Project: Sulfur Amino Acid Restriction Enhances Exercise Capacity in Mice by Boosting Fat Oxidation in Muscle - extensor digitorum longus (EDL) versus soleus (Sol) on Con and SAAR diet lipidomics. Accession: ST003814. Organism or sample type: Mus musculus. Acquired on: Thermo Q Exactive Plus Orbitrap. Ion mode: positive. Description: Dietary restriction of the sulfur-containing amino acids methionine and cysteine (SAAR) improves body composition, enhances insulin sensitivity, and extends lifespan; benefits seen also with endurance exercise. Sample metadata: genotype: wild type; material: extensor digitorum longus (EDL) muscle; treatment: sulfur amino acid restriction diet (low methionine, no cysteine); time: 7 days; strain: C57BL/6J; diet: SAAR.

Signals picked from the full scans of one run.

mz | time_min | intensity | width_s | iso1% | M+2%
490.249 | 8.61 | 2.7e5 | 8 | - | -
760.578 | 8.61 | 2.0e5 | 13 | - | -
283.206 | 8.64 | 1.8e6 | 16 | 25 | -
329.245 | 8.64 | 1.6e6 | 23 | 20 | -
451.378 | 8.64 | 4.3e5 | 16 | 30 | -
510.452 | 8.64 | 4.2e5 | 28 | 33 | -
333.300 | 8.64 | 3.1e5 | 25 | - | -
453.394 | 8.64 | 2.9e5 | 13 | - | -
568.494 | 8.64 | 2.4e5 | 114 | - | -
500.431 | 8.64 | 2.3e5 | 81 | - | -
465.394 | 8.64 | 2.3e5 | 18 | - | -
433.329 | 8.64 | 2.1e5 | 21 | - | -
667.479 | 8.66 | 3.1e5 | 9 | 93 | -
300.261 | 8.66 | 2.7e5 | 37 | - | -
650.439 | 8.66 | 2.6e5 | 17 | 52 | -
293.247 | 8.68 | 1.8e6 | 27 | 21 | -
253.252 | 8.68 | 8.7e5 | 34 | - | -
538.483 | 8.68 | 6.7e5 | 18 | 35 | -
344.316 | 8.68 | 6.6e5 | 14 | - | -
690.458 | 8.68 | 4.2e5 | 10 | 41 | -
437.362 | 8.68 | 2.7e5 | 79 | - | -
716.552 | 8.68 | 2.5e5 | 16 | 54 | -
428.280 | 8.68 | 2.2e5 | 9 | - | -
408.383 | 8.68 | 2.2e5 | 20 | - | -
273.257 | 8.68 | 2.2e5 | 9 | - | -
380.352 | 8.71 | 1.1e6 | 18 | 24 | -
416.337 | 8.71 | 9.8e5 | 18 | 21 | -
394.368 | 8.71 | 7.9e5 | 17 | 24 | -
438.298 | 8.71 | 7.1e5 | 9 | 19 | -
884.529 | 8.71 | 3.0e5 | 42 | - | -
439.378 | 8.73 | 1.1e6 | 13 | 28 | -
484.436 | 8.73 | 4.5e5 | 27 | 33 | -
645.466 | 8.73 | 3.0e5 | 10 | 70 | -
886.545 | 8.73 | 2.8e5 | 64 | 51 | -
570.473 | 8.73 | 2.1e5 | 113 | - | -
299.258 | 8.75 | 1.5e6 | 33 | - | -
456.405 | 8.75 | 7.5e5 | 17 | 33 | -
267.268 | 8.75 | 7.0e5 | 62 | - | -
341.266 | 8.75 | 6.7e5 | 10 | 16 | 21
672.526 | 8.75 | 4.3e5 | 17 | 36 | -
461.360 | 8.75 | 4.1e5 | 13 | - | -
512.468 | 8.75 | 4.0e5 | 31 | 33 | -
343.224 | 8.75 | 3.0e5 | 17 | - | -
336.311 | 8.75 | 2.8e5 | 10 | - | -
418.389 | 8.75 | 2.6e5 | 10 | - | -
587.233 | 8.75 | 2.2e5 | 10 | - | -
254.256 | 8.75 | 1.9e5 | 28 | - | -
319.284 | 8.78 | 1.4e6 | 10 | 17 | -
293.208 | 8.78 | 5.1e5 | 11 | - | -
538.317 | 8.78 | 2.9e5 | 10 | - | -
623.453 | 8.78 | 2.7e5 | 11 | 65 | -
285.162 | 8.78 | 2.4e5 | 7 | - | -
352.321 | 8.80 | 1.5e6 | 16 | 22 | -
334.237 | 8.80 | 9.8e5 | 10 | 22 | -
393.372 | 8.80 | 5.7e5 | 11 | 28 | -
526.447 | 8.80 | 3.6e5 | 83 | 29 | -
384.383 | 8.80 | 3.3e5 | 17 | - | -
395.351 | 8.80 | 3.1e5 | 26 | - | -
375.362 | 8.80 | 2.5e5 | 10 | - | -
285.242 | 8.80 | 2.5e5 | 26 | - | -
374.305 | 8.80 | 2.2e5 | 28 | - | -
433.366 | 8.80 | 2.2e5 | 10 | - | -
686.439 | 8.80 | 2.1e5 | 17 | - | -
631.470 | 8.83 | 4.1e5 | 7 | 53 | -
293.175 | 8.83 | 4.0e5 | 13 | - | -
388.106 | 8.83 | 3.8e5 | 10 | - | -
407.352 | 8.83 | 3.1e5 | 54 | - | -
628.500 | 8.85 | 6.2e5 | 14 | 36 | -
350.199 | 8.85 | 5.5e5 | 10 | - | -
443.334 | 8.85 | 2.8e5 | 13 | - | -
377.232 | 8.85 | 2.5e5 | 10 | - | -
601.440 | 8.85 | 2.4e5 | 10 | 80 | -
868.534 | 8.85 | 2.1e5 | 48 | - | -
281.247 | 8.87 | 1.7e6 | 31 | 24 | -
322.168 | 8.87 | 7.1e5 | 10 | - | -
409.367 | 8.87 | 7.0e5 | 27 | 24 | -
391.357 | 8.87 | 2.8e5 | 16 | - | -
593.385 | 8.87 | 2.3e5 | 7 | - | -
579.370 | 8.90 | 2.7e5 | 10 | - | -
579.427 | 8.90 | 2.6e5 | 13 | 46 | -
337.252 | 8.92 | 4.9e5 | 13 | 23 | -
337.191 | 8.92 | 4.6e5 | 9 | - | -
464.314 | 8.92 | 4.2e5 | 10 | 31 | -
355.263 | 8.92 | 4.2e5 | 67 | 28 | -
333.279 | 8.92 | 3.9e5 | 19 | - | -
582.510 | 8.92 | 2.2e5 | 103 | - | -
275.258 | 8.92 | 2.0e5 | 9 | - | -
313.215 | 8.94 | 7.2e5 | 14 | 15 | -
557.414 | 8.94 | 2.0e5 | 10 | 62 | -
339.326 | 8.97 | 1.7e6 | 13 | 25 | -
323.294 | 8.97 | 1.4e6 | 11 | 25 | -
584.474 | 8.97 | 8.2e5 | 14 | 34 | -
295.263 | 8.97 | 5.8e5 | 40 | - | -
311.201 | 8.97 | 3.1e5 | 10 | - | -
337.310 | 8.97 | 3.1e5 | 33 | - | -
251.179 | 8.97 | 2.6e5 | 14 | - | -
340.394 | 8.97 | 2.0e5 | 11 | - | -
394.352 | 8.99 | 9.3e5 | 11 | 16 | -
338.269 | 8.99 | 3.1e5 | 11 | - | -
878.539 | 8.99 | 2.4e5 | 48 | 44 | -
822.549 | 8.99 | 2.4e5 | 24 | 48 | -
399.308 | 8.99 | 2.3e5 | 13 | - | -
442.389 | 9.02 | 1.2e6 | 14 | 22 | -
690.458 | 9.02 | 6.6e5 | 11 | 41 | -
251.047 | 9.02 | 5.9e5 | 9 | - | -
554.176 | 9.02 | 5.5e5 | 10 | 34 | 27
377.326 | 9.02 | 4.7e5 | 14 | - | -
259.169 | 9.02 | 3.7e5 | 14 | - | -
494.457 | 9.02 | 3.7e5 | 24 | - | -
315.232 | 9.02 | 3.6e5 | 26 | - | -
371.101 | 9.02 | 3.4e5 | 10 | - | -
709.392 | 9.02 | 3.2e5 | 10 | 55 | -
298.274 | 9.02 | 2.4e5 | 10 | - | -
535.400 | 9.02 | 2.3e5 | 11 | - | -
438.394 | 9.02 | 2.1e5 | 17 | - | -
750.442 | 9.02 | 2.0e5 | 9 | - | -
704.437 | 9.04 | 1.3e6 | 10 | 43 | -
508.473 | 9.04 | 4.1e5 | 31 | 36 | -
540.447 | 9.06 | 9.9e5 | 16 | 33 | -
357.279 | 9.06 | 6.0e5 | 21 | 25 | -
255.232 | 9.06 | 3.3e5 | 14 | - | -
277.213 | 9.09 | 8.6e5 | 9 | 16 | -
554.478 | 9.09 | 2.7e5 | 121 | - | -
822.501 | 9.09 | 2.5e5 | 13 | 46 | -
355.332 | 9.09 | 1.9e5 | 11 | - | -
566.345 | 9.11 | 3.8e5 | 19 | 29 | -
418.331 | 9.11 | 3.0e5 | 10 | - | -
325.214 | 9.13 | 9.0e5 | 14 | 22 | -
402.336 | 9.13 | 5.0e5 | 17 | 26 | -
376.321 | 9.13 | 3.9e5 | 19 | - | -
341.208 | 9.13 | 3.1e5 | 10 | - | -
348.290 | 9.13 | 2.4e5 | 14 | - | -
324.232 | 9.13 | 2.3e5 | 9 | - | -
813.573 | 9.13 | 2.2e5 | 11 | 89 | -
964.715 | 9.13 | 2.2e5 | 11 | 46 | -
337.346 | 9.13 | 2.1e5 | 14 | - | -
263.237 | 9.16 | 1.5e6 | 34 | 20 | -
333.315 | 9.16 | 3.4e5 | 16 | - | -
355.282 | 9.16 | 2.6e5 | 11 | - | -
390.336 | 9.16 | 2.5e5 | 24 | - | -
424.415 | 9.16 | 2.1e5 | 9 | - | -
362.186 | 9.18 | 1.7e6 | 10 | 22 | -
482.324 | 9.18 | 1.7e6 | 10 | 23 | -
421.367 | 9.18 | 9.1e5 | 24 | 33 | -
468.441 | 9.18 | 4.7e5 | 24 | - | -
804.490 | 9.18 | 3.6e5 | 10 | 40 | -
791.560 | 9.18 | 2.2e5 | 11 | 87 | -
450.431 | 9.18 | 2.1e5 | 11 | - | -
328.284 | 9.18 | 2.0e5 | 10 | - | -
496.421 | 9.21 | 1.3e6 | 14 | 23 | -
420.332 | 9.21 | 1.1e6 | 10 | 22 | -
297.279 | 9.21 | 4.0e5 | 53 | 24 | -
425.287 | 9.21 | 3.2e5 | 11 | - | -
550.387 | 9.21 | 2.0e5 | 14 | - | -
315.174 | 9.23 | 9.1e5 | 10 | 24 | -
259.242 | 9.23 | 9.1e5 | 14 | 20 | -
769.547 | 9.23 | 3.4e5 | 11 | 69 | -
389.268 | 9.23 | 3.3e5 | 10 | - | -
280.263 | 9.23 | 3.1e5 | 11 | - | -
920.688 | 9.23 | 2.5e5 | 10 | 57 | -
337.156 | 9.23 | 2.3e5 | 10 | - | -
441.225 | 9.23 | 2.3e5 | 137 | - | -
506.384 | 9.23 | 2.0e5 | 16 | - | -
269.247 | 9.25 | 8.0e5 | 11 | 19 | -
363.206 | 9.25 | 3.9e5 | 11 | - | -
345.206 | 9.25 | 2.2e5 | 7 | - | -
299.200 | 9.28 | 1.8e6 | 11 | 21 | -
375.323 | 9.28 | 1.5e6 | 10 | 19 | -
452.446 | 9.28 | 1.1e6 | 10 | 33 | -
370.368 | 9.28 | 7.8e5 | 10 | 24 | -
697.645 | 9.28 | 6.8e5 | 13 | 39 | -
398.399 | 9.28 | 6.6e5 | 10 | 30 | -
426.430 | 9.28 | 5.2e5 | 10 | 31 | -
253.195 | 9.28 | 4.2e5 | 24 | - | -
747.534 | 9.28 | 3.8e5 | 11 | 71 | -
403.284 | 9.28 | 2.9e5 | 13 | - | -
379.284 | 9.28 | 2.3e5 | 13 | - | -
440.446 | 9.28 | 2.2e5 | 10 | - | -
300.290 | 9.30 | 8.5e5 | 11 | 21 | -
876.662 | 9.30 | 2.9e5 | 11 | 48 | -
321.182 | 9.30 | 2.8e5 | 11 | - | -
304.263 | 9.30 | 2.0e5 | 7 | - | -
452.395 | 9.32 | 1.4e6 | 14 | 24 | -
365.341 | 9.32 | 5.2e5 | 14 | 22 | -
347.294 | 9.32 | 3.0e5 | 132 | - | -
347.331 | 9.32 | 2.6e5 | 11 | - | -
428.410 | 9.32 | 2.3e5 | 11 | - | -
405.334 | 9.35 | 1.2e6 | 11 | 21 | -
482.457 | 9.35 | 5.3e5 | 16 | 36 | -
597.937 | 9.35 | 5.2e5 | 57 | - | -
725.521 | 9.35 | 4.7e5 | 10 | 65 | -
405.373 | 9.35 | 3.1e5 | 14 | - | -
277.252 | 9.35 | 2.8e5 | 60 | - | -
425.399 | 9.35 | 2.8e5 | 11 | - | -
696.526 | 9.35 | 2.6e5 | 18 | 39 | -
386.126 | 9.35 | 2.1e5 | 6 | - | -
457.350 | 9.35 | 1.9e5 | 16 | - | -
496.473 | 9.37 | 1.5e6 | 14 | 34 | -
510.488 | 9.37 | 1.5e6 | 13 | 33 | -
440.410 | 9.37 | 1.0e6 | 13 | 28 | -
